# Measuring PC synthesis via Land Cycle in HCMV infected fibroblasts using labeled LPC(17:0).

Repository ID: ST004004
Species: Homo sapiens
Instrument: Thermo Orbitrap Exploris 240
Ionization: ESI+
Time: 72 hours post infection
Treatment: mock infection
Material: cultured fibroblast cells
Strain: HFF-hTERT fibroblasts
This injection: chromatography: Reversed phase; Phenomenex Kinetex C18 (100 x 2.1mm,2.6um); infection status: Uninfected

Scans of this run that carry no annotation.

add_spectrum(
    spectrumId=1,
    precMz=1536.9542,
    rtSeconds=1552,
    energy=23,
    data={1123.261: 999, 400.464: 876, 391.134: 835, 632.612: 817, 246.621: 816, 248.855: 799, 408.618: 795, 239.371: 794, 461.402: 749, 246.382: 741, 777.569: 740, 306.865: 709}
)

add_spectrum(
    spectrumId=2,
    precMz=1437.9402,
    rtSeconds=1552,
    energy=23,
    data={275.749: 999, 252.906: 987, 353.320: 873, 222.159: 843}
)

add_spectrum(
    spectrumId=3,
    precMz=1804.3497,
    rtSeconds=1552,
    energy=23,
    data={1597.343: 999, 643.986: 966, 209.397: 956, 1672.628: 931, 529.604: 900, 282.155: 838, 744.003: 829, 751.706: 817, 279.399: 792, 967.545: 768}
)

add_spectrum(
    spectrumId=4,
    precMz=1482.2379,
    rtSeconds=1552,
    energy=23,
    data={922.900: 999, 364.945: 983, 732.373: 878, 165.909: 860}
)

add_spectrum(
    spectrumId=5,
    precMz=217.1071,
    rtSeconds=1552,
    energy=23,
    data={217.108: 999, 155.070: 222, 50.962: 181, 134.985: 177, 215.229: 154}
)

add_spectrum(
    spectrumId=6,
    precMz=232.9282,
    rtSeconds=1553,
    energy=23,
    data={70.025: 999, 174.171: 989, 104.871: 939}
)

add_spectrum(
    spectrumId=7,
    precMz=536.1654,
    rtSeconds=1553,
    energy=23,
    data={299.061: 999, 415.038: 471, 281.050: 436, 225.040: 378, 503.104: 362, 236.298: 333, 497.726: 306, 149.882: 303, 356.136: 300}
)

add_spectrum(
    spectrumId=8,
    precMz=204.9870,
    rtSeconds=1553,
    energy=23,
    data={204.987: 999, 202.066: 189, 88.978: 161, 61.083: 129, 110.085: 115, 145.874: 110, 101.132: 104}
)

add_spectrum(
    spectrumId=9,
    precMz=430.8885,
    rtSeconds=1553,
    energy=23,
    data={361.025: 999, 220.155: 637, 351.262: 564, 178.906: 545, 186.101: 528, 167.874: 486}
)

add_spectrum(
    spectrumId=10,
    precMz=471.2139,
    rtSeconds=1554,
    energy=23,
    data={471.214: 999, 341.694: 214, 55.011: 211, 50.978: 208, 393.950: 198, 174.111: 192, 113.922: 188, 288.018: 182, 58.075: 181, 343.353: 174}
)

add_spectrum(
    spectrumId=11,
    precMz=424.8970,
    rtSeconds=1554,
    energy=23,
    data={269.780: 999, 234.103: 894, 397.433: 858, 101.048: 828}
)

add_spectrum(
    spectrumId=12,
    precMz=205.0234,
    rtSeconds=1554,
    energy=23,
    data={205.023: 999, 88.978: 300, 139.130: 129, 88.969: 115}
)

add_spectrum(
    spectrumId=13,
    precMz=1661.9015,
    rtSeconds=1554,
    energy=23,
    data={1245.863: 999, 513.503: 844, 1353.948: 810, 1382.567: 744, 238.001: 733, 1144.000: 729, 603.014: 718, 1344.449: 704, 256.655: 689, 339.380: 667, 527.001: 665, 444.647: 662, 288.070: 622}
)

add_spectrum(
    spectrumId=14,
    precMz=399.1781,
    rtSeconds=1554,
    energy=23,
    data={399.178: 999, 134.073: 27, 298.171: 25, 370.414: 25, 136.943: 23, 328.070: 23}
)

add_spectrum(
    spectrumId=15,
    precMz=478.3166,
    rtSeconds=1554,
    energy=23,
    data={113.444: 999, 76.981: 909, 55.199: 858, 52.721: 851, 218.308: 817, 96.212: 793, 58.693: 773, 73.022: 755}
)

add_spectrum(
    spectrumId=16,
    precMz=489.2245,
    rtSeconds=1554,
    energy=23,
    data={489.226: 999, 418.995: 115, 179.139: 92, 52.083: 89, 85.884: 73}
)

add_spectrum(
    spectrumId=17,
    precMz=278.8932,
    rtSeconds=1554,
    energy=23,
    data={60.037: 999, 197.066: 828, 264.096: 824}
)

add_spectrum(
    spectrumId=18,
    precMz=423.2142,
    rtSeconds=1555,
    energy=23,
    data={423.214: 999, 198.911: 81, 75.978: 77, 266.253: 73, 51.972: 71, 64.966: 71, 261.759: 71, 62.057: 69, 198.794: 68, 396.104: 65}
)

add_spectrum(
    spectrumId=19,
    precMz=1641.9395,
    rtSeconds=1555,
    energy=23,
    data={533.327: 999, 187.663: 990, 211.330: 933, 209.784: 924, 1410.184: 912, 151.028: 911, 173.948: 888, 237.720: 861, 190.459: 821, 247.477: 811}
)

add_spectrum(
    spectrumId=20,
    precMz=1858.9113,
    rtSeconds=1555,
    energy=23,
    data={692.010: 999, 204.803: 969, 920.120: 962, 752.583: 870, 734.988: 852, 223.877: 840, 243.960: 818, 252.048: 795, 191.756: 777}
)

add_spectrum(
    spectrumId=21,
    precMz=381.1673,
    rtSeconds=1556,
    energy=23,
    data={381.167: 999, 170.847: 66, 197.098: 65, 150.898: 64, 120.975: 61, 50.016: 61, 210.058: 59}
)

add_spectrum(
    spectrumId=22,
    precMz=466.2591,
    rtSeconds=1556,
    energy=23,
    data={399.726: 999, 275.228: 979, 295.958: 918, 262.248: 904}
)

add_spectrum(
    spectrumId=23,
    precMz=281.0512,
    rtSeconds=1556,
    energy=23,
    data={281.051: 999, 220.072: 423, 102.997: 413, 102.958: 403, 189.176: 370}
)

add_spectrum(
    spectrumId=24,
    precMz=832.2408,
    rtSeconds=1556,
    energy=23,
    data={355.070: 999, 203.086: 361, 299.063: 280, 429.088: 163, 415.036: 150, 221.085: 137, 239.095: 123, 359.028: 105, 281.052: 103, 503.107: 76, 495.464: 74, 107.966: 70, 430.323: 69, 408.906: 65, 510.587: 64, 555.285: 64, 601.716: 63}
)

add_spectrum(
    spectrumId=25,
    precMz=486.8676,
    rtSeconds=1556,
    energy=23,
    data={202.065: 999, 252.902: 623, 142.068: 615, 54.019: 606, 312.282: 598, 93.915: 563}
)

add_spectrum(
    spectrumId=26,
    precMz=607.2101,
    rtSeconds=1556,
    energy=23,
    data={312.347: 999, 518.031: 991, 148.109: 984, 453.016: 941, 67.084: 935, 415.067: 918}
)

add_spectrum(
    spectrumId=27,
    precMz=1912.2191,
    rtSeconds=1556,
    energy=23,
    data={1314.901: 999, 530.754: 964, 462.475: 890, 663.586: 883, 768.961: 844, 361.643: 818, 1226.434: 787, 367.327: 738}
)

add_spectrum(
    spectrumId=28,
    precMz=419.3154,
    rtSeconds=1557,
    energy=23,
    data={108.918: 999, 212.261: 973, 395.282: 973, 230.877: 972, 332.943: 966, 91.006: 916}
)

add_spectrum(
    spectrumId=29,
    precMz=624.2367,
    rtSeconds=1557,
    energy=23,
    data={265.923: 999, 473.433: 948, 69.205: 941, 80.540: 925, 79.371: 919, 151.479: 906, 70.615: 880}
)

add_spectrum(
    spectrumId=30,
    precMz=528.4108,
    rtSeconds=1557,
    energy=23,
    data={251.091: 999, 199.153: 986, 90.988: 970, 339.223: 929, 502.254: 911, 247.774: 910, 209.958: 907, 341.384: 825}
)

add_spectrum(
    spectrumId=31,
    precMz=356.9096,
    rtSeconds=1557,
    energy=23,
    data={253.263: 999, 172.805: 994, 91.007: 813, 104.106: 718}
)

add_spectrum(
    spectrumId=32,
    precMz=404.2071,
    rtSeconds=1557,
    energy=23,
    data={90.977: 999, 354.939: 961, 249.740: 818, 347.820: 779, 277.966: 684, 189.210: 659}
)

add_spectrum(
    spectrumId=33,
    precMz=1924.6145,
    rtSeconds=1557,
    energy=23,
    data={371.783: 999, 896.441: 778, 664.132: 746, 600.900: 693, 172.741: 673, 236.059: 657}
)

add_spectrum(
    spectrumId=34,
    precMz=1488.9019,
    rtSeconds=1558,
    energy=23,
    data={1120.637: 999, 180.154: 930, 1287.608: 915, 1000.902: 835, 1032.548: 829, 319.666: 813, 605.642: 766, 246.233: 765}
)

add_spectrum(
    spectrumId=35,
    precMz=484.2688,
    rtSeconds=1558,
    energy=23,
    data={484.273: 999, 225.858: 739, 151.858: 688, 158.066: 684, 277.009: 664, 474.925: 650, 312.764: 646, 88.887: 641, 52.933: 629, 290.722: 615, 81.097: 599, 278.755: 593}
)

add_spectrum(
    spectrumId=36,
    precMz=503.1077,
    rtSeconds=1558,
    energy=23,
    data={299.061: 999, 415.037: 799, 167.055: 330, 149.045: 305, 450.228: 301, 153.900: 278, 281.051: 265}
)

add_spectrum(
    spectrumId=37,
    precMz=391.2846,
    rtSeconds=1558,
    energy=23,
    data={178.159: 999, 62.298: 983, 66.703: 980, 58.879: 965, 119.133: 965, 60.745: 947, 369.095: 930, 56.305: 879, 111.409: 828, 155.338: 815}
)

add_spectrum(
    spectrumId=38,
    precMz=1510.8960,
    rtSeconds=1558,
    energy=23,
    data={479.879: 999, 168.505: 931, 1020.247: 885, 156.858: 860, 386.659: 832, 553.937: 827, 319.542: 815, 932.295: 800, 343.349: 799, 344.526: 798, 510.624: 797, 213.532: 740}
)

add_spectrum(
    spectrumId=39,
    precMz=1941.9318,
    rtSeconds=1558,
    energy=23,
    data={202.089: 999, 617.930: 583, 413.367: 578, 1160.741: 563, 825.009: 562, 248.994: 555, 156.743: 546, 299.029: 540, 174.243: 509}
)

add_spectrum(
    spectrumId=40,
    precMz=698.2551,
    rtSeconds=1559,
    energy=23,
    data={295.103: 999, 369.121: 827, 221.085: 598, 225.042: 535, 467.234: 440, 545.236: 434, 75.904: 429, 303.786: 406, 441.380: 403, 188.963: 393, 106.877: 385, 247.197: 384, 418.441: 377}
)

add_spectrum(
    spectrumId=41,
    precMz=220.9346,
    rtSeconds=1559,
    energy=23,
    data={90.977: 999, 178.925: 185}
)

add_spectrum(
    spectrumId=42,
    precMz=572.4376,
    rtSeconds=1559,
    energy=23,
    data={133.085: 999, 442.070: 836, 79.877: 832, 420.489: 826, 91.943: 775}
)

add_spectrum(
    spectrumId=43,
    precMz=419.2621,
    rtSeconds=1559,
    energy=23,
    data={282.906: 999, 146.513: 927, 199.197: 882, 67.428: 865, 153.982: 844, 69.504: 805, 67.797: 788, 75.784: 763, 73.574: 753, 139.661: 733}
)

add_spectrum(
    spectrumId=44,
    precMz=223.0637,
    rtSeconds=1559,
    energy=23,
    data={223.064: 999, 205.955: 145, 51.021: 143, 189.853: 142, 77.058: 131}
)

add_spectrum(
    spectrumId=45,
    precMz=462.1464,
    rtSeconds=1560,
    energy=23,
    data={202.066: 999, 201.013: 603, 429.953: 563, 80.017: 501, 94.938: 496, 70.008: 489, 99.117: 480}
)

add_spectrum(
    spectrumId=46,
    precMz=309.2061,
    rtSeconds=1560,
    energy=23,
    data={202.089: 999, 205.024: 561, 228.901: 529, 309.204: 519, 178.803: 488, 77.892: 462}
)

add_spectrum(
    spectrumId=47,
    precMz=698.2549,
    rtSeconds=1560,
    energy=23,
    data={455.826: 999, 604.329: 993, 233.231: 967, 167.924: 954, 92.866: 942, 314.724: 927, 145.921: 918, 83.066: 862}
)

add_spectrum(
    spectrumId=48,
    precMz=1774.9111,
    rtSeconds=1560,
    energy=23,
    data={988.067: 999, 180.576: 943, 1766.039: 925, 1605.616: 896}
)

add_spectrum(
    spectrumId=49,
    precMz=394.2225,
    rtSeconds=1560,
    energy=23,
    data={202.089: 999, 359.351: 659, 340.933: 647, 205.844: 630, 131.120: 543, 171.138: 519}
)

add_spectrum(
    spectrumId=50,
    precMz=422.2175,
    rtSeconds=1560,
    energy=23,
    data={165.411: 999, 233.309: 948, 93.440: 943, 325.449: 866, 173.633: 854, 133.755: 849, 73.706: 807, 85.904: 793, 78.223: 784, 162.145: 762, 159.292: 726, 139.487: 697, 185.529: 686, 151.171: 682}
)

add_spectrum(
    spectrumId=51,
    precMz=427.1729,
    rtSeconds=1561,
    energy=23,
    data={427.173: 999, 294.763: 230, 55.008: 212, 221.802: 206, 138.150: 199}
)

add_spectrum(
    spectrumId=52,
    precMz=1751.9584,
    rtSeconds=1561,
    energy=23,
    data={1349.615: 999, 387.601: 989, 961.049: 977, 990.924: 941, 282.805: 822, 1625.539: 819, 218.637: 806, 429.654: 790, 161.896: 781}
)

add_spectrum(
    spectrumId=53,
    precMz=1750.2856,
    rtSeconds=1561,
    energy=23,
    data={1496.207: 999, 174.620: 942, 1452.074: 901, 1123.524: 897, 248.767: 879, 447.381: 868, 150.577: 840, 1581.376: 840, 826.965: 832, 384.460: 820, 340.254: 796}
)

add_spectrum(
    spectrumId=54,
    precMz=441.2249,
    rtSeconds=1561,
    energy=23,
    data={441.224: 999, 409.285: 59, 391.096: 47, 152.147: 44, 374.801: 43, 147.035: 43, 242.000: 41}
)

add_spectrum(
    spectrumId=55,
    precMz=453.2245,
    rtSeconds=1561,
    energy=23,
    data={453.224: 999, 272.084: 344, 115.862: 311, 124.110: 295, 90.089: 281, 345.101: 269}
)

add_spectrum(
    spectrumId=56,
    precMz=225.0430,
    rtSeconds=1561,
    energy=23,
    data={225.043: 999, 189.115: 296, 176.155: 269, 145.162: 247}
)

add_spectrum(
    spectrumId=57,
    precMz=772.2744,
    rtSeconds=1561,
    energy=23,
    data={202.089: 999, 80.948: 768, 546.290: 737, 414.488: 727, 754.722: 721, 367.115: 712}
)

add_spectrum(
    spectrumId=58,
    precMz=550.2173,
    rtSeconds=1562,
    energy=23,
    data={329.061: 999, 65.086: 951, 96.129: 925, 149.108: 822}
)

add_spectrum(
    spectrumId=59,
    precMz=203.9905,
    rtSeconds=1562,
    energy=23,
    data={203.991: 999, 143.140: 113, 88.978: 112, 73.924: 107, 140.081: 104}
)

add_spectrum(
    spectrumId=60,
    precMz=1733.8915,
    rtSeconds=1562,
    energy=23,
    data={1124.858: 999, 1562.649: 942, 183.555: 900, 242.952: 863, 274.564: 859, 260.031: 850, 925.291: 834, 339.699: 829, 513.103: 820, 577.086: 812, 557.436: 811, 271.609: 785, 556.954: 785}
)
